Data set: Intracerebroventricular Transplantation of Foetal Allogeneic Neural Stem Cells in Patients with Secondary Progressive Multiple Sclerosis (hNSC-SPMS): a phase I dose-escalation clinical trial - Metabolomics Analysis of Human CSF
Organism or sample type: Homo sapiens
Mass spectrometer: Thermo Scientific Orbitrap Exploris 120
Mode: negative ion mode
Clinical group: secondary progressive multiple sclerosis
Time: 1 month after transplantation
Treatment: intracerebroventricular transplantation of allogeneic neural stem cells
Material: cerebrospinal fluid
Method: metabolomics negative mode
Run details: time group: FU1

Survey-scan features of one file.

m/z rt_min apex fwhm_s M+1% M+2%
577.0095 0.71 8.5e5 4 - -
403.0001 0.71 7.0e5 8 - -
224.0234 0.71 6.9e5 6 - -
428.0220 0.71 6.1e5 6 - -
562.9939 0.71 6.1e5 2 - -
388.9845 0.71 5.6e5 8 - -
821.0028 0.71 5.4e5 2 - -
532.9466 0.71 5.0e5 7 - -
246.0747 0.71 5.0e5 1 - -
129.0056 0.71 4.6e5 7 - -
232.0591 0.71 4.1e5 1 - -
778.9921 0.71 3.8e5 6 - -
736.9643 0.71 3.3e5 2 - -
402.9740 0.71 2.9e5 3 - -
903.0052 0.71 2.8e5 2 - -
712.9628 0.71 2.6e5 5 - -
635.0143 0.71 2.6e5 3 - -
717.0176 0.71 2.5e5 2 - -
536.9325 0.71 2.4e5 2 - -
388.9585 0.71 2.3e5 3 - -
778.9557 0.71 2.3e5 4 - -
659.0125 0.71 2.3e5 2 - -
538.9961 0.71 1.9e5 3 - -
654.9426 0.71 1.7e5 2 - -
860.9588 0.71 1.7e5 2 - -
703.0017 0.71 1.5e5 2 - -
620.9990 0.71 1.4e5 2 - -
546.9624 0.72 1.1e6 7 14 -
591.0250 0.72 9.1e5 4 - -
485.0033 0.72 7.8e5 4 - -
143.0212 0.72 7.0e5 6 - -
710.9689 0.72 7.0e5 3 - -
844.9639 0.72 5.4e5 6 - -
575.9969 0.72 5.1e5 6 - -
912.9514 0.72 4.9e5 3 - -
661.9698 0.72 4.8e5 2 - -
714.9523 0.72 4.7e5 5 44 -
764.9768 0.72 4.1e5 4 - -
414.0065 0.72 3.9e5 6 - -
796.9555 0.72 3.8e5 1 - -
